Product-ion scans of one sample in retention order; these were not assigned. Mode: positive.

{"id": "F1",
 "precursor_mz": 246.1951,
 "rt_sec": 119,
 "ms2": [[120.088,151],[123.113,134],[129.100,246],[132.080,162],[140.108,134],[144.103,224],[158.993,151],[163.001,140],[173.042,134],[186.115,145],[187.097,1000],[188.096,168],[190.096,168],[210.142,140]]}

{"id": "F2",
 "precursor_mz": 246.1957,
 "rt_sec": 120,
 "ms2": [[102.090,328],[137.057,291],[152.051,179],[155.072,306],[167.071,179],[176.084,194],[185.010,179],[185.131,187],[187.096,1000],[202.135,187],[219.081,194],[225.126,216],[227.162,201],[230.106,254]]}

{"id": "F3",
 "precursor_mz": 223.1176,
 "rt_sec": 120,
 "ms2": [[98.974,523],[105.031,1000],[123.116,500],[137.838,571],[149.089,547],[161.063,452],[179.102,595],[182.157,476],[192.078,547],[193.063,523],[205.082,571],[207.103,452],[209.246,500],[221.072,571]]}

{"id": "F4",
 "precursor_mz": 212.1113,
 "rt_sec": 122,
 "ms2": [[93.070,103],[105.034,576],[113.021,382],[121.031,176],[125.985,179],[130.043,115],[133.107,134],[149.059,1000],[150.063,256],[167.072,263],[168.080,183],[180.041,111],[192.060,157],[196.111,153]]}

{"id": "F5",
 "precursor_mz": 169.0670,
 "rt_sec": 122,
 "ms2": [[107.084,106],[108.026,69],[109.029,197],[109.102,61],[111.006,228],[115.054,67],[126.032,167],[135.084,75],[135.952,64],[140.987,67],[141.054,1000],[141.973,78],[151.038,64],[151.089,72]]}

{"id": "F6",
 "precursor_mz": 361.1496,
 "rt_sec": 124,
 "ms2": [[105.032,383],[115.084,63],[159.116,68],[163.074,1000],[164.078,152],[170.117,63],[171.099,123],[181.050,244],[199.181,102],[211.062,94],[301.106,68],[325.086,134],[341.138,71],[359.193,68]]}

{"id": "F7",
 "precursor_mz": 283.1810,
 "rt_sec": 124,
 "ms2": [[111.986,407],[115.073,537],[125.058,407],[139.078,426],[151.077,426],[160.991,445],[189.132,426],[219.010,426],[223.101,426],[241.039,445],[255.019,445],[265.140,741],[281.100,518],[281.144,1000]]}

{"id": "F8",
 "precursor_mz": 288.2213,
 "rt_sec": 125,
 "ms2": [[113.069,130],[123.041,124],[127.078,87],[139.039,120],[158.002,100],[168.075,94],[182.154,100],[202.051,87],[225.158,395],[226.160,167],[245.186,130],[253.153,137],[271.165,1000],[272.167,254]]}

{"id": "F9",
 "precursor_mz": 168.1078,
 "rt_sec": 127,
 "ms2": [[105.026,51],[112.050,53],[117.091,252],[118.091,80],[125.091,51],[131.107,137],[132.112,123],[142.962,51],[148.071,53],[149.117,1000],[150.120,184],[151.074,86],[151.123,84],[159.069,64]]}

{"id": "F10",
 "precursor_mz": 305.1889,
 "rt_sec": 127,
 "ms2": [[94.040,83],[122.037,109],[129.098,63],[137.059,1000],[138.062,109],[143.122,53],[152.061,42],[153.069,51],[163.043,39],[197.063,79],[241.086,99],[286.123,57],[289.766,42],[303.116,49]]}

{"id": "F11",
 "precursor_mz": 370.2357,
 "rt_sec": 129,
 "ms2": [[110.073,1000],[168.090,325],[171.099,806],[177.120,299],[209.100,377],[223.095,494],[225.102,533],[240.141,338],[252.144,312],[266.117,351],[324.196,858],[353.174,468],[362.146,416],[368.204,416]]}

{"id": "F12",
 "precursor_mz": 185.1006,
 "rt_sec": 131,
 "ms2": [[95.014,48],[99.044,34],[110.036,43],[111.043,46],[125.060,226],[127.040,33],[139.039,80],[141.090,47],[153.055,1000],[154.062,451],[155.035,34],[155.066,42],[170.059,112]]}

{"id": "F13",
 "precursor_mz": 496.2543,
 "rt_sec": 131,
 "ms2": [[125.059,92],[153.054,153],[154.062,198],[170.056,124],[182.053,48],[185.080,1000],[186.084,170],[187.085,91],[209.080,68],[281.104,72],[299.114,49],[317.122,61],[347.130,111],[348.139,73]]}

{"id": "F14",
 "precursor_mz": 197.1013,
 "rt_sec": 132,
 "ms2": [[93.033,42],[94.039,42],[108.019,158],[123.044,51],[125.059,352],[126.067,44],[136.014,37],[139.074,38],[149.061,58],[151.039,1000],[151.075,73],[179.069,681],[180.072,145],[181.081,122]]}

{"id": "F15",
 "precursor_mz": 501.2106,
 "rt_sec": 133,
 "ms2": [[111.079,636],[123.045,568],[151.057,523],[189.050,568],[199.026,841],[250.112,614],[258.105,591],[299.155,818],[322.091,568],[371.177,568],[400.729,659],[416.119,546],[445.545,659],[498.733,1000]]}

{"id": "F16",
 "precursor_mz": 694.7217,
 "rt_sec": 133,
 "ms2": [[177.085,880],[221.051,800],[323.140,720],[363.163,1000],[418.194,760],[512.206,620],[517.229,580],[536.228,580],[594.268,660],[629.510,640],[646.296,660],[674.818,580],[680.303,600],[692.209,580]]}

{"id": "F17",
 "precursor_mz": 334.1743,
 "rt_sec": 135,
 "ms2": [[105.035,156],[123.049,129],[125.058,103],[149.060,1000],[150.062,171],[153.054,160],[167.072,133],[168.069,106],[173.117,106],[185.083,361],[188.072,335],[198.964,103],[205.095,103],[288.114,122]]}

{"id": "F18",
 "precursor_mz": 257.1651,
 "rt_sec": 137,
 "ms2": [[105.068,117],[122.039,149],[133.065,650],[137.059,1000],[138.063,233],[153.095,114],[155.109,117],[163.075,122],[165.090,464],[181.083,195],[183.100,242],[239.091,137],[239.128,128],[255.119,120]]}

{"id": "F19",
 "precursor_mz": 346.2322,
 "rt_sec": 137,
 "ms2": [[133.086,404],[163.075,74],[164.076,73],[177.111,225],[215.100,65],[221.137,78],[239.145,83],[247.131,49],[283.174,63],[311.129,52],[327.201,1000],[328.205,146],[329.211,72],[344.239,46]]}

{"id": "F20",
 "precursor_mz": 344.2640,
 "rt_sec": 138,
 "ms2": [[105.033,156],[133.085,404],[163.076,666],[164.079,62],[168.070,53],[177.111,346],[185.082,91],[221.136,63],[239.144,115],[264.162,45],[267.146,48],[283.173,128],[327.200,1000],[328.204,191]]}

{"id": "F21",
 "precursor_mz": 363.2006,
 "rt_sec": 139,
 "ms2": [[105.032,317],[106.035,293],[109.029,293],[110.071,305],[123.046,561],[132.046,329],[147.111,317],[163.075,1000],[181.055,366],[270.141,305],[284.175,317],[299.104,451],[329.152,305],[347.202,305]]}

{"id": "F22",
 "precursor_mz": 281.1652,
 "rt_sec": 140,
 "ms2": [[105.079,628],[109.099,605],[114.073,674],[116.981,558],[123.045,581],[123.076,535],[149.021,1000],[149.067,535],[153.050,535],[160.081,721],[203.111,605],[211.106,581],[252.122,558],[253.102,651]]}

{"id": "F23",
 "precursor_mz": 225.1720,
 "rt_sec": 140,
 "ms2": [[105.070,227],[107.087,139],[123.117,1000],[124.120,136],[149.094,136],[161.095,142],[167.109,159],[183.030,165],[189.128,511],[205.081,159],[207.137,728],[208.140,133],[209.155,146],[223.097,159]]}

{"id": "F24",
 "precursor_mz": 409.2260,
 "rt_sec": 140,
 "ms2": [[182.090,848],[186.967,818],[221.063,758],[221.098,848],[224.106,758],[227.061,1000],[233.086,818],[233.165,909],[239.147,879],[255.181,818],[304.115,758],[355.206,848],[365.157,758],[401.231,848]]}

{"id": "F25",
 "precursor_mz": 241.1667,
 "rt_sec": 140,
 "ms2": [[123.081,109],[129.060,95],[132.101,513],[141.063,172],[144.102,106],[163.072,140],[197.128,1000],[198.134,109],[205.087,95],[207.099,109],[223.124,92],[225.120,109],[225.145,126],[239.092,215]]}

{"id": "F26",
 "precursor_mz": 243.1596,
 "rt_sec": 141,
 "ms2": [[91.053,101],[132.102,876],[133.104,126],[135.079,126],[151.113,211],[153.091,176],[169.118,260],[193.122,117],[197.129,1000],[198.133,134],[202.087,105],[207.102,105],[211.132,274],[241.140,532]]}

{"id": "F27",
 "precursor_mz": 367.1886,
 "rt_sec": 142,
 "ms2": [[142.134,39],[159.086,44],[207.114,44],[243.106,62],[278.187,50],[282.091,46],[285.289,39],[287.166,46],[293.154,41],[327.689,42],[329.213,52],[342.822,47],[364.830,42],[365.134,1000]]}

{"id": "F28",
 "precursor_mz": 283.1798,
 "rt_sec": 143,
 "ms2": [[105.000,211],[105.067,312],[127.117,258],[149.096,336],[207.139,383],[208.011,211],[209.117,609],[238.121,219],[243.053,250],[247.133,219],[249.145,211],[259.028,242],[265.144,1000],[281.138,742]]}

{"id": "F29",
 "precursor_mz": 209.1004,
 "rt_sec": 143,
 "ms2": [[95.085,719],[105.032,469],[107.083,352],[119.086,305],[123.081,352],[137.097,406],[149.059,1000],[149.096,305],[161.136,305],[165.131,398],[167.067,391],[191.101,375],[207.099,297],[207.139,367]]}

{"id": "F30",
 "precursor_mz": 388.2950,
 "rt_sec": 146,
 "ms2": [[133.085,305],[177.112,252],[221.137,121],[265.164,42],[283.174,41],[327.200,35],[371.228,1000],[372.231,163],[373.237,33]]}

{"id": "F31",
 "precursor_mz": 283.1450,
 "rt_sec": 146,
 "ms2": [[101.059,215],[101.974,187],[125.059,187],[165.085,326],[167.068,320],[196.094,187],[209.116,208],[250.069,201],[251.141,187],[265.142,798],[266.154,313],[267.119,472],[269.106,271],[281.132,1000]]}

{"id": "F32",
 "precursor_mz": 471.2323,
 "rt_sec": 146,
 "ms2": [[95.044,348],[179.076,364],[215.140,364],[243.085,591],[254.112,379],[269.121,379],[283.151,1000],[285.168,439],[365.879,485],[427.270,364],[430.770,379],[445.914,424],[454.966,394],[459.732,379]]}

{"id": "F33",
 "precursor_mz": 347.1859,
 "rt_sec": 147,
 "ms2": [[137.060,398],[147.044,225],[167.071,360],[175.074,1000],[181.086,611],[211.076,418],[269.107,208],[271.098,272],[275.102,278],[283.134,234],[301.105,588],[302.109,211],[311.127,336],[329.138,538]]}

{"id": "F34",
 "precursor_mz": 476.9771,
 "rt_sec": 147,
 "ms2": [[129.102,318],[143.116,1000],[144.120,271],[171.111,512],[186.128,535],[195.115,271],[221.085,349],[245.072,434],[245.115,310],[279.135,248],[283.144,333],[414.227,279],[443.259,271],[453.271,294]]}

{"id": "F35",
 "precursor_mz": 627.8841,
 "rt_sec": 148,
 "ms2": [[110.070,436],[253.093,436],[265.148,702],[283.151,1000],[313.158,372],[352.163,575],[365.141,575],[366.141,702],[447.245,457],[458.220,724],[499.120,372],[501.695,415],[520.173,404],[596.305,372]]}

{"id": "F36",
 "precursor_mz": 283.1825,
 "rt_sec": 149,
 "ms2": [[97.069,62],[105.068,78],[149.060,64],[165.088,121],[180.053,69],[191.114,69],[193.159,64],[236.048,64],[247.135,128],[251.085,185],[265.140,347],[266.143,83],[268.067,67],[281.136,1000]]}

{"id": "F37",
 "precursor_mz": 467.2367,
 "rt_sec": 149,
 "ms2": [[119.005,338],[123.046,581],[144.075,351],[151.049,338],[229.078,365],[241.122,351],[241.156,365],[253.130,378],[265.137,703],[281.128,405],[283.145,1000],[312.085,351],[356.136,378],[422.442,365]]}

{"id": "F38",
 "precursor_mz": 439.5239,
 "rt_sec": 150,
 "ms2": [[106.049,304],[110.072,266],[129.102,224],[186.127,239],[189.090,183],[221.081,202],[252.135,175],[430.472,202],[430.725,346],[430.974,346],[431.220,289],[434.975,1000],[435.229,483],[435.476,312]]}

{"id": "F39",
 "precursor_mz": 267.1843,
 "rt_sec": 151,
 "ms2": [[101.060,532],[165.088,468],[169.009,611],[193.088,572],[209.113,1000],[211.098,572],[223.096,390],[223.138,429],[238.042,572],[243.149,507],[249.112,442],[251.233,584],[265.103,897],[265.141,844]]}

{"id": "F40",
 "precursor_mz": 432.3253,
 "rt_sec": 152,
 "ms2": [[133.086,357],[177.112,199],[221.137,102],[265.165,45],[309.189,44],[327.200,48],[371.228,70],[415.253,1000],[416.257,161],[417.261,49]]}

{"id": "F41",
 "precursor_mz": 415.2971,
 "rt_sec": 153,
 "ms2": [[133.086,1000],[134.089,120],[138.987,76],[163.074,82],[177.111,486],[221.135,98],[223.155,79],[260.146,71],[265.164,106],[267.127,71],[283.176,90],[309.189,103],[327.208,147],[371.235,149]]}

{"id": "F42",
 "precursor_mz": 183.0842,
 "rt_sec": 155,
 "ms2": [[95.049,254],[97.028,47],[98.031,40],[107.009,36],[123.044,1000],[124.047,91],[125.024,49],[140.046,366],[141.048,57],[151.037,42],[155.070,691],[156.072,56],[165.089,33],[181.050,73]]}

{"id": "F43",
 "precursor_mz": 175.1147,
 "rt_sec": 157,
 "ms2": [[97.067,105],[111.081,256],[112.082,97],[121.064,134],[124.013,101],[129.092,113],[134.057,105],[137.053,101],[139.072,340],[141.034,101],[141.062,101],[143.034,109],[156.026,113],[157.086,1000]]}

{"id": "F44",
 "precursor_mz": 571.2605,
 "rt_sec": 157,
 "ms2": [[140.047,88],[181.050,1000],[182.049,140],[206.072,110],[209.078,88],[229.112,98],[241.079,169],[253.104,110],[254.138,100],[301.102,88],[319.118,167],[337.108,186],[343.103,243],[553.184,86]]}

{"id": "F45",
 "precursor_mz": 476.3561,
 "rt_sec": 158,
 "ms2": [[133.086,301],[134.090,36],[177.111,145],[178.116,37],[221.137,71],[265.163,65],[283.175,30],[309.190,60],[353.216,33],[371.229,49],[415.253,74],[459.280,1000],[460.284,231],[461.280,57]]}

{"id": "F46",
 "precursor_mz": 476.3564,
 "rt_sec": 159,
 "ms2": [[133.085,268],[177.111,310],[221.138,131],[233.076,60],[265.164,107],[267.157,199],[268.161,59],[309.193,58],[327.202,56],[371.230,70],[415.254,99],[459.280,1000],[460.283,343],[461.287,119]]}

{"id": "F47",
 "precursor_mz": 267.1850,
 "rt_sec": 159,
 "ms2": [[115.055,80],[116.062,99],[128.061,120],[129.069,100],[144.058,82],[159.078,47],[187.076,76],[189.090,51],[204.081,58],[219.103,67],[221.118,56],[249.112,1000],[250.114,196],[265.141,130]]}

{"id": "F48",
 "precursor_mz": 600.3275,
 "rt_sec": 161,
 "ms2": [[157.065,67],[159.080,77],[187.077,70],[189.092,54],[204.078,100],[205.085,51],[219.106,83],[231.103,76],[233.115,58],[249.112,1000],[250.115,165],[251.127,121],[267.122,451],[268.124,103]]}

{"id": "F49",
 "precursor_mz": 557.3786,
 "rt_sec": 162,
 "ms2": [[181.050,1000],[183.151,594],[186.120,898],[199.058,550],[200.136,594],[201.127,580],[281.139,522],[283.148,594],[301.151,493],[343.102,826],[344.094,522],[443.256,536],[555.294,753],[555.628,739]]}

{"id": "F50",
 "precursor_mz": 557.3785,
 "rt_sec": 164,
 "ms2": [[181.050,933],[182.048,462],[186.123,385],[199.056,298],[241.141,413],[255.087,606],[280.161,337],[293.158,308],[299.205,298],[315.086,298],[325.086,298],[343.104,1000],[396.229,337],[499.306,298]]}

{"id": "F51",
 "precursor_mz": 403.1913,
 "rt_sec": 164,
 "ms2": [[113.071,1000],[120.090,84],[173.061,95],[177.102,89],[191.067,259],[225.158,78],[247.104,92],[251.089,109],[257.078,106],[308.112,81],[317.096,89],[383.140,100],[387.153,84],[400.203,97]]}

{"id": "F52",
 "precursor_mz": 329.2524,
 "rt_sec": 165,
 "ms2": [[105.033,137],[116.070,243],[120.079,77],[149.059,1000],[155.105,174],[158.091,157],[175.119,106],[267.219,106],[270.167,166],[294.184,149],[298.094,80],[311.128,166],[311.205,111],[313.193,106]]}

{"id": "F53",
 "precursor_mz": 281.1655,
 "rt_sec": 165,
 "ms2": [[123.041,425],[123.080,312],[134.060,325],[138.027,375],[139.037,1000],[157.051,312],[159.091,438],[165.087,675],[187.080,325],[199.205,312],[207.098,562],[234.116,350],[263.146,325],[279.127,487]]}

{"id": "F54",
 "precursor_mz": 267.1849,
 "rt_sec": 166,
 "ms2": [[89.036,101],[95.087,121],[123.080,173],[123.118,109],[129.071,117],[163.076,105],[207.098,173],[214.092,113],[223.095,161],[233.031,109],[249.110,161],[249.141,145],[265.104,500],[265.142,1000]]}

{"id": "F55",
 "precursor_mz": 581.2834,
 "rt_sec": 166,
 "ms2": [[167.070,206],[173.058,192],[201.089,203],[231.100,226],[233.117,865],[267.156,378],[337.103,582],[401.158,1000],[402.168,212],[403.173,814],[404.179,327],[417.156,330],[419.167,195],[579.203,275]]}

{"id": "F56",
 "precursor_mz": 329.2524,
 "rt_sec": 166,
 "ms2": [[91.055,90],[93.071,78],[105.032,118],[123.080,193],[149.059,1000],[154.006,81],[157.101,81],[166.066,81],[166.096,84],[187.043,84],[275.225,90],[277.146,84],[313.176,81],[319.090,81]]}

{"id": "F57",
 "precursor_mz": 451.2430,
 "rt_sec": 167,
 "ms2": [[123.046,98],[137.059,125],[140.047,120],[167.069,170],[175.076,159],[181.081,86],[301.104,136],[329.136,206],[345.128,116],[347.149,1000],[348.151,200],[349.149,98],[421.184,379],[422.185,127]]}

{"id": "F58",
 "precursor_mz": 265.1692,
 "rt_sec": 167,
 "ms2": [[107.084,961],[112.047,596],[127.075,981],[133.104,635],[149.095,577],[175.072,673],[186.090,577],[193.086,577],[194.077,577],[207.095,616],[209.123,558],[231.138,1000],[249.109,885],[263.126,635]]}

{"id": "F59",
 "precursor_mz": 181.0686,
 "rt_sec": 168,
 "ms2": [[95.015,496],[108.020,289],[109.066,273],[110.038,446],[119.087,298],[121.064,273],[123.008,364],[124.015,264],[125.058,446],[138.033,339],[153.054,1000],[154.057,380],[171.062,463],[179.070,554]]}

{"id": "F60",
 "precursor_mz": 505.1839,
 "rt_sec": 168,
 "ms2": [[137.104,270],[145.093,250],[153.056,250],[181.048,1000],[255.023,260],[265.105,570],[267.152,300],[276.012,250],[279.040,250],[279.067,410],[279.120,510],[301.091,250],[432.093,250],[502.129,410]]}

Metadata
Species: Homo sapiens
MS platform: maXis
Preparation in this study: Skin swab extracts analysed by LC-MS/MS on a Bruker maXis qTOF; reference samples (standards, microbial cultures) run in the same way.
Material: skin swab
Study: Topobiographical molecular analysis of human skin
